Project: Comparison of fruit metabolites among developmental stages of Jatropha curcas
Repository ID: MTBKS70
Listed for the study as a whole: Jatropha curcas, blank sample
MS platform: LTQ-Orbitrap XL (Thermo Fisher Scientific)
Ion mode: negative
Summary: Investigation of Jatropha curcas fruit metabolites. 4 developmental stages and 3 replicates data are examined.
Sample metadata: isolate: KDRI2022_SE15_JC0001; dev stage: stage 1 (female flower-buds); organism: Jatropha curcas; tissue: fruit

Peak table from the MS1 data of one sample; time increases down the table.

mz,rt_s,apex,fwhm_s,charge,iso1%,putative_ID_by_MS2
348.102,1304,3.4e6,27,1,14,
599.103,1307,4.6e6,8,1,25,
1133.094,1309,1.9e6,8,1,55,
307.139,1309,1.6e6,8,1,9,
593.150,1311,1.4e7,8,1,28,
239.092,1311,1.6e6,8,1,10,
1025.255,1312,2.1e6,8,1,49,
587.139,1314,9.3e6,9,1,31,
613.234,1314,2.7e6,9,1,26,
567.207,1314,1.7e6,8,1,29,
780.207,1315,1.7e6,19,1,38,
863.202,1317,2.1e7,8,1,44,
685.103,1319,4.4e6,8,2,70,
901.156,1319,2.7e6,6,2,86,
1117.208,1319,1.4e6,8,2,115,
939.109,1320,1.2e7,9,1,37,
469.051,1320,1.2e7,9,2,45,
467.035,1323,4.1e6,8,2,40,
476.040,1323,1.5e6,6,2,48,
953.088,1325,1.9e7,11,1,41,
431.098,1330,6.4e7,13,1,23,
863.202,1330,1.7e7,8,1,49,
909.208,1330,2.7e6,10,1,43,
647.150,1330,1.3e6,8,2,68,
863.704,1331,3.6e6,8,1,19,
1079.255,1331,3.0e6,8,2,120,
1295.308,1331,2.8e6,8,2,97,
453.197,1343,5.0e6,9,1,17,
469.051,1343,1.9e6,25,2,47,
1101.068,1343,1.6e6,10,1,57,
939.109,1348,5.4e6,13,1,39,
447.092,1350,1.1e7,10,1,22,
493.098,1350,6.6e6,10,1,22,
531.243,1350,5.2e6,8,1,23,
895.192,1350,4.1e6,7,1,40,
413.145,1352,2.8e6,8,1,17,
463.087,1353,7.6e6,8,1,21,
599.103,1353,1.5e6,10,1,30,
570.056,1357,2.0e6,9,2,50,
245.139,1357,1.7e6,14,1,12,
603.098,1362,2.8e6,9,1,27,
441.197,1362,2.0e6,9,1,15,
487.087,1362,1.5e6,9,1,24,
477.103,1364,8.5e6,10,1,24,
441.082,1364,4.4e6,10,1,19,
599.103,1367,2.5e6,9,1,26,
583.108,1371,1.8e6,9,1,29,
567.170,1372,1.0e7,9,1,25,
435.129,1379,6.6e6,9,1,20,
245.139,1379,2.6e6,12,1,13,
300.998,1383,1.5e7,12,1,16,C14H5O8-
603.004,1383,1.2e7,10,1,30,
537.124,1384,2.7e6,8,1,22,
565.192,1388,2.5e6,8,1,25,
735.119,1388,2.4e6,10,1,34,
879.161,1389,3.4e6,11,1,39,
518.217,1389,1.6e6,18,1,23,
433.113,1391,2.1e7,15,1,24,
495.113,1391,3.7e6,10,1,20,
1011.276,1391,1.9e6,8,1,45,
623.160,1392,1.2e7,10,1,29,
577.155,1392,8.9e6,10,1,25,
449.108,1392,4.8e6,10,1,21,
477.103,1406,7.8e6,10,1,21,
583.108,1407,2.6e6,9,1,25,
507.113,1420,1.7e6,9,1,29,
447.092,1425,2.5e7,8,1,24,
895.192,1425,2.7e6,8,1,47,
417.212,1426,1.4e6,10,1,16,
663.118,1430,4.9e6,10,1,25,
573.124,1430,1.3e6,8,1,33,
455.212,1432,4.6e6,9,1,17,
477.102,1437,2.2e6,9,1,23,
921.098,1439,8.5e6,12,1,40,
415.102,1442,5.9e6,9,1,20,
455.212,1446,8.0e6,9,1,18,
431.097,1447,3.5e6,9,1,20,
335.040,1453,4.4e6,14,1,14,
183.030,1453,1.7e6,12,1,6,
979.067,1456,1.6e6,10,1,42,
405.176,1460,3.7e7,12,1,19,
811.358,1460,1.3e7,8,1,37,
303.050,1460,5.6e6,12,1,14,
709.233,1460,4.7e6,8,1,32,
441.152,1460,1.8e6,10,1,15,
754.284,1461,1.8e6,12,1,32,
755.108,1470,6.8e6,9,1,35,
663.118,1479,1.6e6,9,1,36,
263.019,1482,1.5e6,11,1,12,
785.118,1486,1.7e6,9,1,34,
339.217,1487,3.9e6,11,1,17,
347.170,1489,1.7e6,9,1,14,
225.061,1496,5.3e6,406,-,-,
179.056,1496,2.5e6,55,-,-,
243.123,1516,2.3e6,9,1,10,
463.253,1521,5.5e6,11,1,19,
815.129,1526,4.3e6,9,1,33,
475.217,1528,5.3e6,9,1,22,
515.248,1532,4.2e6,9,1,25,
445.076,1533,2.5e6,9,1,17,
493.227,1542,1.1e7,12,1,21,
415.102,1544,6.3e6,10,1,20,
345.170,1546,1.5e6,10,1,22,
551.102,1553,1.6e7,11,1,26,
1057.208,1553,4.5e6,7,1,43,
343.045,1553,2.1e6,9,1,15,
407.191,1556,1.6e6,9,1,19,
463.254,1565,1.4e6,9,1,23,
493.227,1569,8.7e6,14,1,21,
447.222,1569,1.4e6,12,1,17,
461.108,1585,1.5e6,9,1,28,
561.290,1586,1.6e6,11,1,29,
218.962,1588,5.0e6,294,-,-,
287.055,1613,3.0e6,11,1,13,
493.227,1613,1.8e6,9,1,21,
593.128,1622,2.1e6,11,1,28,
227.128,1639,2.3e7,12,1,13,
455.263,1639,3.4e6,8,1,24,
576.237,1639,2.4e6,10,1,28,
273.134,1639,1.5e6,10,1,10,
263.105,1639,1.4e6,10,1,12,
209.118,1641,3.9e6,12,1,12,
447.097,1641,1.6e6,12,1,23,
259.154,1650,2.8e6,14,1,12,
207.059,1667,1.5e6,208,-,-,
160.956,1669,2.1e6,238,-,-,
225.061,1674,4.5e6,287,-,-,
229.144,1687,1.5e6,23,1,12,
657.107,1704,4.4e6,11,1,32,
287.055,1710,1.6e6,9,1,16,
230.986,1711,1.5e6,14,1,6,
543.316,1711,1.4e6,9,1,30,
294.981,1713,1.5e6,14,1,5,
160.956,1724,2.3e6,28,-,-,
207.059,1729,1.7e6,76,-,-,
348.101,1733,6.0e6,360,1,16,
285.040,1740,9.6e6,12,1,16,
529.336,1754,3.0e6,11,1,23,
459.222,1761,4.3e6,11,1,21,
162.953,1770,1.6e6,159,-,-,
207.059,1775,1.6e6,76,-,-,
609.326,1780,1.8e6,9,1,32,
327.217,1800,3.3e7,10,1,19,
655.441,1800,4.8e6,7,1,33,
676.325,1800,2.5e6,10,1,31,
363.193,1800,1.8e6,10,1,17,
761.459,1800,1.5e6,12,1,38,
547.186,1800,1.4e6,10,1,26,
151.003,1824,2.6e6,6,1,7,
620.169,1826,3.3e6,16,1,29,
705.303,1826,2.8e6,16,1,36,
579.105,1826,1.9e6,13,1,29,
271.060,1827,7.9e7,13,1,16,
543.128,1827,3.1e7,10,1,32,
815.196,1827,2.6e6,8,1,45,
978.409,1842,4.9e6,9,1,49,
932.403,1842,1.7e6,9,1,56,
527.321,1847,7.2e6,14,1,26,
160.956,1851,2.3e6,31,-,-,
433.235,1854,9.4e6,124,1,21,
441.284,1858,1.7e6,9,1,25,
521.274,1873,2.6e6,8,1,25,
271.060,1875,2.2e7,11,1,17,
543.128,1875,3.3e6,8,1,28,
620.169,1875,1.3e6,11,1,31,
329.232,1879,1.3e7,27,1,19,
661.357,1888,1.6e6,10,1,32,
160.956,1889,2.4e6,32,-,-,
483.295,1902,1.7e6,14,1,27,
525.305,1905,1.5e6,19,1,33,
160.956,1916,2.5e6,35,-,-,
285.040,1921,1.8e6,18,1,15,
477.248,1933,1.6e6,11,1,23,
160.956,1942,2.6e6,28,-,-,
207.059,1942,1.8e6,121,-,-,
251.092,1955,1.8e6,11,1,11,
325.201,1962,1.1e7,12,1,18,
287.222,1963,1.7e6,12,1,17,
439.268,1967,5.4e6,16,1,23,
225.061,1993,2.8e6,187,-,-,
160.956,1997,2.8e6,62,-,-,
162.953,1997,1.8e6,190,-,-,
580.324,2011,1.9e6,11,1,27,
341.232,2038,2.5e6,11,1,18,
433.222,2038,1.7e6,9,1,22,
160.956,2041,2.7e6,18,-,-,
395.243,2041,1.5e6,14,1,22,
160.956,2052,2.5e6,7,-,-,
327.217,2062,7.2e6,14,1,17,
343.045,2073,6.9e6,11,1,17,
322.202,2076,1.3e6,12,1,18,
348.101,2078,5.9e6,381,-,-,
162.953,2083,1.9e6,90,-,-,
285.206,2092,1.4e6,16,1,13,
218.962,2094,5.6e6,381,-,-,
220.959,2106,3.6e6,381,-,-,
160.956,2113,3.1e6,53,-,-,
433.234,2119,5.0e6,71,1,20,
162.953,2128,1.8e6,11,-,-,
160.956,2133,2.8e6,18,-,-,
160.956,2144,3.0e6,14,-,-,
162.953,2145,1.9e6,25,-,-,
160.956,2156,2.8e6,35,-,-,
481.255,2163,6.2e6,30,1,21,
838.466,2172,2.2e6,14,1,47,
535.362,2173,3.7e7,14,1,34,
1025.727,2173,6.1e6,9,1,62,
709.326,2173,1.6e6,14,1,41,
309.206,2179,2.0e6,12,1,18,
307.191,2184,2.2e6,12,1,16,
721.363,2186,2.2e7,11,1,38,
1024.466,2186,1.8e6,11,1,52,
675.358,2186,1.5e6,11,1,34,
160.956,2195,3.0e6,14,1,6,
207.059,2195,2.1e6,261,-,-,
449.229,2198,2.0e6,12,1,21,
251.071,2203,3.0e7,12,1,18,
503.148,2203,6.3e6,8,1,34,
600.179,2203,1.3e6,12,1,31,
293.175,2208,1.3e6,10,1,18,
1115.598,2215,2.0e6,22,1,30,
765.486,2220,6.6e7,15,1,43,
811.491,2220,3.9e7,15,1,42,
721.460,2220,6.8e6,15,1,34,
985.455,2222,5.5e6,20,1,45,
721.441,2222,1.3e6,11,1,18,
1114.595,2226,3.6e6,22,-,-,
801.463,2230,7.0e6,31,1,36,
721.364,2230,3.6e6,10,1,31,
828.481,2230,1.6e6,27,1,38,
257.175,2237,5.6e6,11,1,12,
220.959,2241,3.4e6,119,-,-,
309.206,2244,1.1e7,14,1,20,
162.953,2246,1.8e6,24,-,-,
348.101,2253,5.4e6,948,-,-,
218.962,2254,5.1e6,74,-,-,
474.261,2274,3.3e6,12,1,21,
309.206,2290,5.0e6,14,1,19,
518.250,2291,2.5e6,12,1,22,
445.234,2307,2.4e6,30,1,20,
723.379,2314,3.1e6,12,1,34,
309.206,2318,2.7e6,10,1,18,
593.271,2320,2.0e7,14,1,31,
505.279,2326,1.5e6,16,1,25,
447.237,2340,1.5e6,14,1,23,
160.956,2348,3.2e6,79,-,-,
162.953,2348,2.2e6,133,-,-,
207.059,2348,2.0e6,139,-,-,
311.222,2355,7.6e6,12,1,18,
218.962,2360,5.3e6,532,-,-,
343.167,2367,1.7e6,10,1,17,
309.206,2372,1.4e7,12,1,20,
693.326,2377,2.0e6,21,1,40,
160.956,2380,3.2e6,7,-,-,
311.222,2382,5.9e6,12,1,18,
207.059,2387,2.0e6,65,1,10,
160.956,2389,3.3e6,11,-,-,
160.956,2400,3.3e6,13,-,-,
309.206,2402,3.1e6,11,1,19,
832.528,2409,2.1e6,13,1,42,
1211.647,2409,1.5e6,15,1,67,
908.543,2411,1.7e7,13,1,46,
898.515,2411,3.6e6,15,1,40,
862.539,2411,2.7e6,13,1,41,
311.222,2416,2.1e6,11,1,19,
699.379,2418,1.6e6,11,1,32,
162.953,2421,2.0e6,68,-,-,
476.277,2430,6.5e6,13,1,22,
483.271,2431,2.9e7,37,1,24,
527.284,2436,1.8e6,12,1,26,
562.313,2438,3.4e6,13,1,27,
997.584,2446,1.4e6,12,1,58,
559.310,2448,1.1e7,14,1,28,
311.222,2468,6.9e6,12,1,17,C18H31O4-
577.267,2472,1.4e7,15,1,28,
520.266,2472,3.4e6,15,1,24,
559.310,2486,2.8e6,12,1,25,
409.235,2489,1.5e6,42,1,20,
160.956,2494,3.3e6,31,-,-,
311.222,2496,1.4e6,14,1,18,
207.059,2502,2.1e6,253,-,-,
160.956,2512,3.5e6,19,-,-,
311.222,2516,1.5e6,12,1,18,
160.956,2521,3.3e6,12,-,-,
293.211,2523,4.8e6,12,1,18,
595.287,2535,2.6e7,18,1,30,
160.956,2555,3.7e6,29,-,-,
160.956,2571,3.6e6,7,-,-,
162.953,2573,2.4e6,100,-,-,
529.300,2584,2.2e6,12,1,26,
160.956,2589,3.8e6,30,-,-,
561.326,2605,1.8e6,12,1,29,
160.956,2610,3.5e6,12,-,-,
537.081,2622,3.9e6,14,1,29,
160.956,2622,3.5e6,11,-,-,
160.956,2629,3.5e6,14,-,-,
295.227,2631,5.0e6,12,1,19,
409.235,2667,4.3e6,46,1,18,
564.329,2704,6.5e6,28,1,24,
579.282,2705,3.2e6,18,1,28,
160.956,2713,3.6e6,16,-,-,
160.956,2730,3.6e6,9,-,-,
265.147,2730,3.0e6,18,1,13,
162.953,2732,2.3e6,103,-,-,
160.956,2751,3.8e6,34,-,-,
162.953,2751,2.3e6,19,-,-,
162.953,2766,2.2e6,29,-,-,
780.328,2778,2.1e6,29,1,38,
863.445,2779,2.3e6,19,1,46,
431.219,2781,2.3e7,27,1,22,
152.995,2781,2.0e6,27,1,3,
160.956,2798,3.4e6,7,-,-,
160.956,2818,3.7e6,18,-,-,
162.953,2818,2.3e6,32,-,-,
269.211,2848,5.6e6,12,1,17,
160.956,2865,3.8e6,67,-,-,
697.210,2865,1.6e6,657,-,-,
431.219,2878,2.9e6,35,1,21,
473.281,2897,2.9e6,30,1,28,
160.956,2915,3.7e6,38,-,-,
311.168,2924,2.8e6,24,1,17,
555.282,2932,7.6e6,23,1,23,
162.953,2939,2.4e6,132,-,-,
309.173,2962,1.9e6,18,1,12,
162.953,2969,2.5e6,21,-,-,
311.168,2983,2.0e6,23,1,19,
160.956,2998,3.7e6,14,-,-,
162.953,3003,2.4e6,34,-,-,
677.548,3008,4.3e6,424,1,38,
160.956,3012,4.0e6,9,-,-,
218.962,3019,6.4e6,582,-,-,
220.959,3019,4.1e6,1067,1,8,
160.956,3023,5.0e6,13,1,6,
207.059,3023,2.1e6,421,1,10,
353.199,3055,1.4e6,16,1,13,
311.168,3069,2.3e6,27,1,16,
160.956,3073,3.9e6,36,-,-,
1178.427,3096,1.9e6,616,-,-,
162.953,3098,2.6e6,25,-,-,
162.953,3116,2.3e6,20,-,-,
160.956,3134,3.5e6,15,-,-,
751.566,3158,1.8e6,429,-,-,
861.540,3160,1.4e6,400,1,54,
162.953,3185,2.2e6,9,-,-,
160.956,3191,3.6e6,40,-,-,
160.956,3229,3.6e6,20,-,-,
162.953,3245,2.3e6,164,-,-,
1064.698,3260,1.4e6,383,-,-,
990.680,3291,3.3e6,413,-,-,
160.956,3296,3.1e6,9,-,-,
160.956,3349,3.7e6,64,-,-,
991.683,3349,2.1e6,415,-,-,
162.953,3354,2.0e6,7,-,-,
160.956,3367,3.3e6,29,-,-,
687.576,3414,1.5e7,7,1,46,
761.595,3414,9.4e6,7,1,47,
715.590,3414,3.4e6,7,-,-,
505.373,3414,1.5e6,7,-,-,
112.985,3414,1.4e6,5,-,-,
